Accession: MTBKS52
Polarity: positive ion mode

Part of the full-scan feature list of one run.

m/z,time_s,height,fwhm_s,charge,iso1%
172.998,728,1.0e1,4,-,-
487.156,728,1.0e1,3,-,-
163.990,728,8.7e0,4,-,-
145.951,728,2.3e1,5,-,-
101.073,728,1.4e1,6,-,-
396.333,729,2.9e1,6,-,-
127.969,729,7.8e0,3,-,-
129.043,729,6.1e0,4,-,-
140.952,730,1.7e1,5,-,-
283.248,730,1.4e1,5,-,-
112.969,730,1.3e1,7,-,-
184.993,730,5.3e1,4,-,-
130.970,730,2.1e1,4,-,-
102.515,730,6.1e0,5,-,-
139.031,730,5.3e0,5,-,-
108.021,730,5.1e0,7,-,-
129.968,730,3.0e0,5,-,-
112.514,731,2.0e1,6,-,-
143.018,731,5.5e0,5,-,-
178.993,732,8.1e0,5,-,-
523.376,732,3.4e1,6,-,-
100.012,732,1.6e1,7,-,-
153.975,732,1.5e1,5,-,-
151.949,732,5.4e0,6,-,-
126.971,733,1.5e1,8,-,-
313.893,733,6.1e0,4,-,-
130.974,734,2.1e1,5,-,-
139.994,735,6.8e1,8,-,-
158.968,735,6.1e1,7,-,-
283.232,735,2.1e1,8,-,-
137.968,736,2.4e1,7,-,-
117.962,736,1.9e1,4,-,-
149.038,736,5.1e0,4,-,-
101.971,736,4.1e0,3,-,-
110.020,736,4.1e1,11,-,-
157.997,736,7.1e0,3,-,-
256.896,737,5.0e0,5,-,-
552.547,737,3.0e0,3,-,-
184.991,738,5.5e1,4,-,-
140.956,738,1.5e1,2,-,-
243.876,738,1.3e1,4,-,-
108.962,738,1.2e1,13,-,-
121.965,738,4.1e0,4,-,-
143.967,739,5.1e1,12,-,-
165.989,739,3.2e1,3,-,-
145.953,739,2.7e1,5,-,-
102.090,739,6.1e0,6,-,-
115.966,740,3.6e1,3,-,-
223.998,740,3.2e1,6,-,-
108.019,740,1.1e1,3,-,-
147.955,740,5.3e0,5,-,-
101.965,740,5.1e0,4,-,-
108.968,741,9.1e0,6,-,-
114.015,741,7.5e0,7,-,-
101.507,742,1.3e1,7,-,-
184.995,742,5.6e1,4,-,-
130.971,743,1.7e1,5,-,-
126.970,743,1.3e1,7,-,-
101.072,743,2.0e1,4,-,-
178.999,744,1.2e1,3,-,-
186.977,744,5.6e1,5,-,-
110.020,744,4.1e1,6,-,-
139.990,745,7.9e1,11,-,-
169.989,745,1.2e1,4,-,-
143.965,745,5.4e1,7,-,-
115.965,745,4.5e1,4,-,-
112.518,745,3.1e1,11,-,-
130.975,745,2.0e1,5,-,-
145.950,745,1.6e1,3,-,-
138.987,745,1.6e1,5,-,-
242.898,745,9.1e0,4,-,-
155.986,745,6.1e0,3,-,-
125.970,746,1.8e1,6,-,-
108.019,746,4.1e0,4,-,-
156.985,746,1.7e1,7,-,-
109.961,747,5.1e0,4,-,-
182.973,747,6.1e1,12,-,-
128.955,747,2.5e1,9,-,-
580.304,747,1.7e1,3,-,-
101.503,747,7.1e0,4,-,-
113.967,748,5.4e1,31,-,-
184.993,748,5.6e1,5,-,-
158.968,749,5.4e1,13,-,-
223.997,749,3.2e1,6,-,-
196.008,749,1.9e1,3,-,-
110.523,749,9.5e0,3,-,-
140.998,749,4.0e1,12,-,-
480.320,749,1.3e1,4,-,-
340.356,749,1.0e1,4,-,-
327.247,749,8.1e0,4,-,-
286.900,749,6.1e0,4,-,-
146.991,749,6.1e0,5,-,-
115.968,750,4.1e1,8,-,-
117.963,750,1.3e1,4,-,-
101.011,751,8.2e0,7,-,-
102.027,751,7.8e0,6,-,-
178.991,751,1.1e1,6,-,-
102.033,751,8.1e0,5,-,-
141.000,752,3.5e1,8,-,-
139.038,752,4.1e0,6,-,-
